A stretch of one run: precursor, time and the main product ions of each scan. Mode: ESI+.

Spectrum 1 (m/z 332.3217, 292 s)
98.984   51; 109.102   35; 145.093   19; 149.058   100; 150.062   33; 155.103   28; 157.092   21; 176.996   23; 187.145   20; 189.117   21
193.124   20; 279.224   25; 299.146   19; 313.130   20

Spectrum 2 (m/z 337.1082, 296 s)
105.072   8; 121.026   7; 172.110   7; 207.099   8; 213.022   7; 229.145   7; 239.975   7; 253.247   7; 257.232   9; 278.850   8
305.219   7; 319.189   8; 335.190   8; 337.105   100

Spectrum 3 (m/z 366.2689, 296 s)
100.109   54; 127.008   57; 137.065   57; 159.117   63; 191.162   54; 248.058   57; 285.248   63; 303.190   69; 307.150   63; 324.679   60
329.219   54; 331.181   74; 348.251   100; 351.241   57

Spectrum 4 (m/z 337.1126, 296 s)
136.082   81; 149.064   81; 181.159   81; 211.090   81; 275.167   81; 318.152   77; 321.165   88; 335.221   100

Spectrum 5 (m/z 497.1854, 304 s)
105.031   6; 179.139   6; 181.049   7; 199.127   9; 239.125   7; 247.173   6; 293.211   6; 337.098   8; 340.280   8; 393.211   7
440.227   7; 461.286   7; 495.314   8; 497.179   100

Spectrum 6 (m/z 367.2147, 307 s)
102.045   7; 113.096   6; 170.050   6; 201.124   7; 201.149   7; 206.960   8; 218.121   6; 267.114   6; 267.257   7; 278.206   8
301.182   7; 311.219   6; 365.136   100; 365.199   10

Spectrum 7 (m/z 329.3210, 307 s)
105.035   2; 149.060   7; 149.132   2; 174.993   2; 178.137   2; 229.189   2; 239.193   2; 268.263   100; 268.855   2; 269.268   16
270.267   2; 279.225   2; 295.224   4; 329.316   38

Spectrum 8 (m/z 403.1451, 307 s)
98.974   55; 121.096   57; 188.052   85; 193.080   55; 241.050   72; 283.065   66; 285.076   62; 287.057   100; 312.061   72; 315.053   60
329.062   64; 330.071   89; 373.095   70; 388.111   89

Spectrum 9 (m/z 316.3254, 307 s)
99.997   16; 104.066   18; 138.065   16; 149.059   100; 150.061   23; 164.114   16; 165.134   17; 179.136   16; 193.097   17; 273.120   17
279.233   34; 284.150   17; 287.026   18; 314.329   32

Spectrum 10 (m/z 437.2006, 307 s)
109.065   24; 119.083   21; 144.098   18; 194.095   21; 215.078   19; 263.226   24; 323.236   21; 349.908   18; 397.702   24; 399.655   19
406.116   19; 417.277   39; 435.189   25; 435.286   100

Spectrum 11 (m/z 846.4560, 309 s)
107.086   7; 119.086   54; 120.091   6; 129.054   3; 135.080   20; 281.137   8; 415.211   100; 416.214   33; 417.217   5; 432.237   32
433.242   11; 434.185   3; 437.194   96; 438.197   10

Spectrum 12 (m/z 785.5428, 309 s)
211.207   2; 268.264   100; 269.267   21; 270.271   3; 371.327   93; 372.330   25; 373.332   2

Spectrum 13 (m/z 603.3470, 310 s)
97.103   7; 125.096   10; 227.129   38; 228.130   12; 245.136   6; 397.223   39; 398.226   13; 415.231   100; 416.235   25; 549.309   11
567.316   36; 568.324   13; 585.326   47; 586.330   15

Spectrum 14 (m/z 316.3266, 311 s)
105.031   26; 106.040   27; 106.087   99; 139.116   31; 149.060   100; 151.115   34; 153.084   30; 239.144   30; 269.113   30; 278.220   36
296.227   51; 299.205   26; 307.240   27; 314.331   31

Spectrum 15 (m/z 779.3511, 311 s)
107.091   7; 228.134   6; 364.252   6; 365.133   13; 366.141   7; 437.191   100; 438.197   39; 476.962   6; 524.667   7; 606.379   7
648.398   6; 736.378   6; 764.414   6; 769.380   6

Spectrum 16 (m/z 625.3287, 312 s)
77.875   8; 204.147   9; 211.092   9; 211.935   8; 236.094   8; 265.160   8; 284.121   8; 338.072   10; 338.259   9; 343.220   8
471.723   9; 526.846   9; 623.416   14; 625.322   100

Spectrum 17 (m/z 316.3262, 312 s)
105.036   9; 106.087   4; 121.098   4; 149.023   4; 149.058   21; 150.066   4; 185.934   4; 195.102   4; 211.200   4; 232.117   4
280.243   3; 297.282   5; 303.104   4; 316.322   100

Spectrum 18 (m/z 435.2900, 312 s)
97.027   16; 107.085   16; 119.085   17; 121.040   20; 135.081   16; 147.068   19; 303.117   17; 339.657   21; 352.842   17; 357.153   18
359.683   17; 416.212   17; 417.213   18; 435.287   100

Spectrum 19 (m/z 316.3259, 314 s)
103.056   12; 105.034   25; 106.049   14; 107.091   13; 109.105   16; 113.098   17; 139.109   16; 149.060   100; 150.064   16; 163.076   95
202.981   14; 231.199   16; 241.029   15; 281.209   32

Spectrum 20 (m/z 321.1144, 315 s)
116.065   81; 127.113   73; 130.049   88; 153.126   100; 193.061   100; 193.110   96; 214.865   81; 238.072   92; 241.121   81; 244.107   88
268.067   81; 276.105   77; 305.236   81; 317.146   92

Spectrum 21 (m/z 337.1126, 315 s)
121.100   56; 194.131   58; 202.101   53; 224.956   78; 227.186   53; 237.070   53; 296.929   67; 310.668   58; 335.185   50; 335.218   100

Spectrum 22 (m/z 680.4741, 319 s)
127.113   17; 139.076   19; 155.108   16; 239.138   17; 320.227   17; 337.105   67; 343.187   17; 365.138   100; 366.026   17; 366.140   46
407.873   17; 416.073   16; 419.177   17; 437.194   17

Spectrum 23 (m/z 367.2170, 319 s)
125.133   5; 150.976   5; 206.011   5; 235.145   6; 244.101   7; 260.905   5; 286.202   5; 291.185   6; 295.082   5; 349.217   5
365.134   100; 365.188   5

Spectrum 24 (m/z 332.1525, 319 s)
105.035   33; 106.035   5; 118.061   5; 135.117   6; 149.060   100; 150.066   10; 151.059   6; 173.118   4; 231.141   5; 271.028   5
279.225   4; 294.096   5; 314.144   5; 330.298   5

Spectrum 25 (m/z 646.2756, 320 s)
105.034   8; 106.035   1; 149.060   40; 150.063   6; 315.122   17; 316.126   4; 332.148   5; 337.105   100

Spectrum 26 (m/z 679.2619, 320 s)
139.079   8; 149.096   7; 254.043   7; 289.193   8; 334.099   11; 337.106   60; 365.135   100; 365.188   16; 366.139   34; 366.699   8
367.144   8; 387.182   8; 676.510   8; 676.955   10

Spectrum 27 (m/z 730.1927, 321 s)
105.035   23; 149.060   36; 160.992   12; 179.004   11; 197.012   41; 215.023   16; 227.207   11; 284.072   19; 371.074   11; 413.276   15
416.061   71; 417.070   12; 434.075   100; 435.075   20

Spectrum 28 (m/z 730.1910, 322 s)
105.033   22; 149.059   35; 160.990   12; 179.002   19; 197.014   32; 215.021   9; 294.026   12; 416.063   78; 417.068   35; 420.046   10
434.077   100; 435.079   20; 436.076   9; 571.803   8

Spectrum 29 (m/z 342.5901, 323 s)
105.033   85; 106.037   16; 149.059   100; 150.063   13; 163.074   50; 212.982   16; 238.998   15; 265.015   32; 267.017   15; 269.007   10
283.027   27; 285.029   17; 340.113   34; 340.251   11

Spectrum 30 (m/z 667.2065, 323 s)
149.062   5; 167.043   5; 215.021   5; 227.040   5; 247.083   8; 273.176   5; 335.125   7; 339.991   5; 353.079   100; 354.081   31
355.080   21; 356.075   5; 525.737   6; 665.288   5

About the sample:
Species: Homo sapiens
Instrument: maXis
Material: skin swab
Title: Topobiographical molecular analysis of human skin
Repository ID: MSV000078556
